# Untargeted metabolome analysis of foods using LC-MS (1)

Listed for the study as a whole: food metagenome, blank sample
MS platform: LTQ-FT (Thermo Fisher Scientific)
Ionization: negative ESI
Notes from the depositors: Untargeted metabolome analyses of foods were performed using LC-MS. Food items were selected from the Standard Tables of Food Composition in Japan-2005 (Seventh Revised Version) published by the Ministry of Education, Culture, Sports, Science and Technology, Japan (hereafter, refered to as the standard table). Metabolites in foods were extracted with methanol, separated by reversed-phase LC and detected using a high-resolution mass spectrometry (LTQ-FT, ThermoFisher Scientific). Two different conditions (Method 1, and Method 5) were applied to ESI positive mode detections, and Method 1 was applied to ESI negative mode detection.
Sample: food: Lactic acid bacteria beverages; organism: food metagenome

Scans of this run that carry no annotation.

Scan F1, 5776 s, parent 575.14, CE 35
{"mz": [531.20, 530.34, 501.20, 556.31, 478.25, 457.28, 529.37, 243.94, 557.40, 486.91], "RelativeIntensity": [999, 176, 142, 53, 50, 46, 40, 39, 35, 34]}

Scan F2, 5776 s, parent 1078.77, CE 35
{"mz": [750.65, 749.72, 748.68, 735.70, 480.54], "RelativeIntensity": [999, 766, 277, 77, 32]}

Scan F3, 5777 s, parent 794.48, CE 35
{"mz": [749.65, 748.52, 776.44, 495.37, 465.27, 464.32, 786.33, 759.21, 777.55], "RelativeIntensity": [999, 639, 78, 74, 70, 62, 57, 38, 37]}

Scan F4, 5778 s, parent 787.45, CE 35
{"mz": [456.26, 457.30, 455.41, 750.48, 749.59, 454.38, 751.50, 748.76, 755.06, 441.27, 741.65], "RelativeIntensity": [999, 355, 203, 93, 69, 56, 53, 40, 35, 33, 32]}

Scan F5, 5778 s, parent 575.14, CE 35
{"mz": [531.17, 501.21, 556.31, 529.94, 557.29, 243.97, 457.31, 528.90, 478.31], "RelativeIntensity": [999, 149, 108, 67, 66, 65, 51, 46, 40]}

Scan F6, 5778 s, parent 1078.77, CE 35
{"mz": [749.56, 750.53, 748.49, 1024.09, 497.10, 735.76], "RelativeIntensity": [999, 936, 396, 63, 35, 33]}

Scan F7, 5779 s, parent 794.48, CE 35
{"mz": [749.63, 748.55, 495.36, 465.27, 776.64, 777.64, 771.58, 496.31, 751.01, 778.24, 757.10], "RelativeIntensity": [999, 499, 95, 55, 51, 45, 42, 42, 36, 32, 31]}

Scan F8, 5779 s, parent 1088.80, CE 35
{"mz": [1043.06, 1043.95, 759.35, 758.58, 1071.70, 1053.79, 741.54, 789.64, 973.67, 790.38, 712.74, 1057.43, 1083.40, 833.46, 788.58, 748.48, 428.33, 891.68, 1026.95, 793.33, 627.83, 857.68, 457.35, 715.60, 460.28, 1029.79, 529.69, 1004.24], "RelativeIntensity": [999, 530, 320, 306, 285, 274, 244, 242, 226, 215, 212, 180, 121, 118, 105, 101, 93, 91, 91, 85, 74, 72, 72, 70, 68, 66, 62, 51]}

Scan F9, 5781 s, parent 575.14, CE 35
{"mz": [531.17, 501.13, 530.31, 519.35, 457.22], "RelativeIntensity": [999, 178, 141, 34, 33]}

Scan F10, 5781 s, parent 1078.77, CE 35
{"mz": [750.57, 749.54, 748.56, 1021.09, 863.11, 1034.69, 1071.99, 1024.84, 577.83], "RelativeIntensity": [999, 762, 442, 57, 55, 47, 40, 34, 32]}

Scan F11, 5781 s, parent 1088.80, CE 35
{"mz": [1043.70, 1042.63, 758.33, 712.67, 759.39, 1071.25, 1072.81, 789.47, 741.54, 1036.27, 1032.01, 713.54, 790.62, 988.86, 788.54, 964.38, 1049.13, 627.15, 1073.70, 777.43, 477.31, 1053.19, 1009.62, 1000.36, 731.19, 740.76, 1086.27, 683.71], "RelativeIntensity": [999, 927, 603, 263, 261, 190, 128, 126, 97, 88, 82, 81, 72, 69, 63, 62, 47, 46, 44, 43, 42, 41, 40, 38, 37, 36, 33, 30]}

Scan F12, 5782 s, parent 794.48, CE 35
{"mz": [749.60, 748.47, 495.42, 464.16, 777.32, 496.41, 772.07], "RelativeIntensity": [999, 403, 64, 52, 44, 38, 31]}

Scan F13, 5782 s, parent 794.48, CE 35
{"mz": [750.54, 749.52, 466.32, 497.31], "RelativeIntensity": [999, 277, 43, 37]}

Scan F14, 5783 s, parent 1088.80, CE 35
{"mz": [758.71, 789.59, 1042.64, 1071.38, 740.59, 1072.83, 936.16, 759.49, 923.93, 916.35, 477.69, 731.40, 552.28, 507.64, 867.97, 791.08, 669.47, 969.10, 535.32, 489.96, 741.65, 714.53, 821.27, 713.83, 1044.07, 809.56, 700.49, 664.43], "RelativeIntensity": [999, 670, 649, 556, 359, 339, 311, 304, 299, 224, 200, 185, 179, 155, 139, 138, 125, 119, 117, 115, 111, 109, 107, 92, 72, 64, 57, 53]}

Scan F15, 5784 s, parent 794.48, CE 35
{"mz": [750.64, 749.68, 497.40, 778.26, 466.22, 465.13, 464.44, 684.07, 449.36, 325.33], "RelativeIntensity": [999, 331, 178, 64, 59, 51, 44, 41, 35, 31]}

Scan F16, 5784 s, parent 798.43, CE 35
{"mz": [751.52, 468.30, 454.20, 762.45, 752.52, 745.46, 779.96, 790.93, 789.56, 697.60, 432.39, 497.28, 737.06, 305.05, 452.58, 780.68, 572.36, 725.39, 439.84, 528.55, 749.47, 530.02, 710.05, 415.28, 701.38, 738.18, 626.96, 531.29], "RelativeIntensity": [999, 929, 866, 786, 736, 147, 108, 105, 94, 89, 87, 72, 61, 61, 59, 58, 58, 53, 52, 49, 48, 48, 46, 46, 46, 44, 44, 44]}

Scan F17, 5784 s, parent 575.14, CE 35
{"mz": [531.14, 532.17, 501.17, 502.21], "RelativeIntensity": [999, 270, 135, 51]}

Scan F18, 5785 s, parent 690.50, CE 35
{"mz": [654.45, 644.54, 643.79, 655.63, 680.72, 646.03, 672.32, 681.44, 459.23, 545.41, 303.22, 599.86, 436.44, 645.22, 572.15, 589.47, 543.98, 667.53, 518.63, 685.19, 593.34, 359.36, 673.29, 671.57, 609.52, 406.72, 480.95, 683.30], "RelativeIntensity": [999, 299, 206, 193, 186, 149, 140, 140, 100, 92, 81, 79, 77, 75, 72, 64, 64, 63, 62, 62, 54, 50, 46, 44, 41, 40, 39, 38]}

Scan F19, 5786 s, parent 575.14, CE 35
{"mz": [531.11, 532.15, 501.24, 502.33, 519.15, 558.42, 557.39, 457.38], "RelativeIntensity": [999, 348, 129, 63, 46, 44, 37, 32]}

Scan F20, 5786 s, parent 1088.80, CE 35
{"mz": [1067.41, 1044.09, 760.52, 789.64, 1076.79, 1062.22, 478.61, 804.03, 759.81, 1072.08, 1044.89, 790.88, 506.14, 539.51, 473.32, 721.94, 461.34, 791.65, 825.80, 1054.47, 493.86, 779.96, 836.25, 900.61], "RelativeIntensity": [999, 810, 533, 447, 434, 380, 343, 267, 207, 195, 157, 155, 119, 117, 115, 98, 96, 89, 83, 82, 70, 70, 69, 43]}

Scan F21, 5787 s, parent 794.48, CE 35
{"mz": [750.49, 760.40, 497.53, 740.30, 778.54, 452.27, 531.62], "RelativeIntensity": [999, 68, 58, 44, 39, 31, 30]}

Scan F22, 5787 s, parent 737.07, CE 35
{"mz": [719.48, 591.30, 728.58, 705.06, 736.88, 697.65, 692.42, 718.43, 731.13, 676.22, 301.32, 483.33, 709.97, 346.15, 690.36, 554.89, 451.39, 727.24, 649.41, 699.28, 607.15, 406.44, 698.47, 581.62, 700.71, 686.30, 693.36, 619.05], "RelativeIntensity": [999, 666, 433, 419, 378, 354, 346, 325, 309, 268, 264, 239, 238, 223, 194, 166, 160, 150, 140, 129, 127, 126, 124, 122, 121, 110, 105, 105]}

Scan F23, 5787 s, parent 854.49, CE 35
{"mz": [809.36, 808.39, 741.62, 555.31, 525.17, 524.05, 478.19, 816.40, 554.23, 801.23, 758.59, 837.11, 479.36, 819.58, 839.32, 759.58, 837.89, 810.03, 241.90, 427.85, 827.47, 556.70, 456.27, 324.25, 581.12, 645.38, 752.36, 312.13], "RelativeIntensity": [999, 381, 366, 362, 283, 210, 191, 188, 160, 151, 148, 140, 136, 122, 120, 115, 97, 94, 86, 76, 72, 69, 62, 62, 57, 52, 50, 46]}

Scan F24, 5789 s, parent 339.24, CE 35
{"mz": [321.27, 183.04, 271.30, 295.14, 323.32, 311.29, 183.99, 197.04, 339.29, 322.14, 170.00, 277.01], "RelativeIntensity": [999, 673, 295, 110, 93, 92, 74, 69, 66, 56, 53, 35]}

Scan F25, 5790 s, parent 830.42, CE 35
{"mz": [812.44, 793.47, 794.45, 791.48, 500.30, 454.39, 685.33, 792.70, 495.41, 573.70, 771.88, 529.46, 713.70, 271.01, 499.10, 244.00, 777.06, 785.70, 766.08, 380.44, 552.21, 660.44, 410.45, 482.12, 486.29, 313.08, 623.95, 488.44], "RelativeIntensity": [999, 740, 736, 698, 550, 344, 275, 240, 220, 215, 204, 198, 192, 181, 178, 172, 114, 106, 94, 91, 86, 84, 77, 68, 59, 58, 57, 46]}

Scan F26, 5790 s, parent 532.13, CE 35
{"mz": [496.24, 514.08, 495.39, 497.31, 242.95, 257.88, 354.99, 284.93, 243.84, 327.09, 439.31, 479.39, 494.55, 412.29, 298.89, 488.13, 441.39, 515.58, 444.54], "RelativeIntensity": [999, 280, 243, 235, 137, 99, 95, 89, 80, 68, 55, 49, 44, 43, 42, 39, 34, 34, 30]}

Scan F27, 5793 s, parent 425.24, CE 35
{"mz": [407.29, 381.54, 379.40, 408.10, 351.52, 397.29, 409.69, 402.23, 363.18, 405.65, 410.44, 323.55, 380.23, 367.28, 289.17, 201.02, 226.25, 371.41, 307.42, 125.27, 295.23, 365.25, 361.07, 244.07, 146.90, 350.91, 364.36, 331.22], "RelativeIntensity": [999, 226, 169, 152, 150, 146, 138, 136, 133, 100, 100, 87, 83, 74, 72, 68, 67, 61, 60, 56, 55, 51, 51, 49, 45, 44, 44, 43]}

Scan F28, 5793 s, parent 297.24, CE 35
{"mz": [253.24, 182.98, 279.22, 183.96, 225.28, 261.96, 198.09, 233.08, 196.94, 254.29, 251.17], "RelativeIntensity": [999, 676, 637, 167, 108, 72, 59, 48, 44, 38, 31]}

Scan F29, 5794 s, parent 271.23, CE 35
{"mz": [254.19, 226.03, 228.12, 253.48, 256.22, 212.38, 141.95, 93.10, 201.22, 214.34, 230.89, 215.21, 186.98, 254.94, 198.08, 211.32], "RelativeIntensity": [999, 677, 361, 284, 237, 232, 131, 125, 107, 69, 69, 67, 63, 49, 47, 44]}

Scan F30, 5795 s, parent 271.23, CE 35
{"mz": [253.17, 225.20, 227.23, 235.07, 255.28, 211.20, 183.06, 195.14, 197.26, 209.28, 199.24, 251.21, 239.40, 209.95, 165.48, 92.96, 245.08, 155.09, 192.74, 177.42, 96.75], "RelativeIntensity": [999, 958, 394, 287, 272, 216, 140, 113, 110, 105, 88, 74, 55, 51, 50, 46, 41, 40, 33, 31, 30]}
